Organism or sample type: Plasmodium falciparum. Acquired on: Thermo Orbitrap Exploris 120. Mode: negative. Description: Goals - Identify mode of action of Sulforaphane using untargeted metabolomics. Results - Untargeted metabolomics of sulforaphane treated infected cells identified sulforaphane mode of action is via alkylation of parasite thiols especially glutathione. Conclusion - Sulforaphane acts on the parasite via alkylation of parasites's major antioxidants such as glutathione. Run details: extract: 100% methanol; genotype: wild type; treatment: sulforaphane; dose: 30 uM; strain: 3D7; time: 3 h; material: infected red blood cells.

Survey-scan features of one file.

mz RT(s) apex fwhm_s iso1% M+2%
173.829 698 1.7e5 21 - -
272.883 698 1.6e5 7 - -
416.058 698 1.6e5 9 - -
181.839 698 1.4e5 11 - -
271.228 698 1.4e5 40 - -
90.028 698 1.4e5 10 - -
199.799 698 1.3e5 5 - -
172.842 698 1.3e5 7 - -
311.296 698 1.3e5 17 - -
634.126 698 1.2e5 13 - -
211.971 698 1.2e5 13 - -
316.981 698 9.6e4 8 - -
174.839 698 9.5e4 5 - -
231.956 698 9.3e4 5 - -
328.059 698 7.6e4 26 - -
288.053 698 6.9e4 10 - -
86.025 698 6.3e4 20 - -
202.036 699 2.3e5 7 - -
404.998 699 1.4e5 8 - -
502.059 699 1.2e5 8 - -
321.130 699 9.6e4 13 - -
546.109 699 7.8e4 10 - -
258.038 700 1.4e5 11 - -
285.271 700 1.3e5 48 - -
189.005 702 1.4e5 7 - -
129.092 702 6.8e4 64 - -
384.102 702 6.6e4 6 - -
154.012 702 6.5e4 11 - -
489.279 702 6.1e4 6 - -
214.048 703 2.6e5 12 - -
168.991 703 9.7e4 11 - -
166.054 704 6.8e5 9 - -
418.132 704 1.1e5 8 - -
185.118 704 1.1e5 38 - -
288.075 704 1.0e5 17 - -
287.078 704 7.0e4 15 - -
311.110 704 2.9e5 7 - -
113.036 704 2.1e5 11 - -
285.082 704 1.7e5 7 - -
369.022 704 1.5e5 9 - -
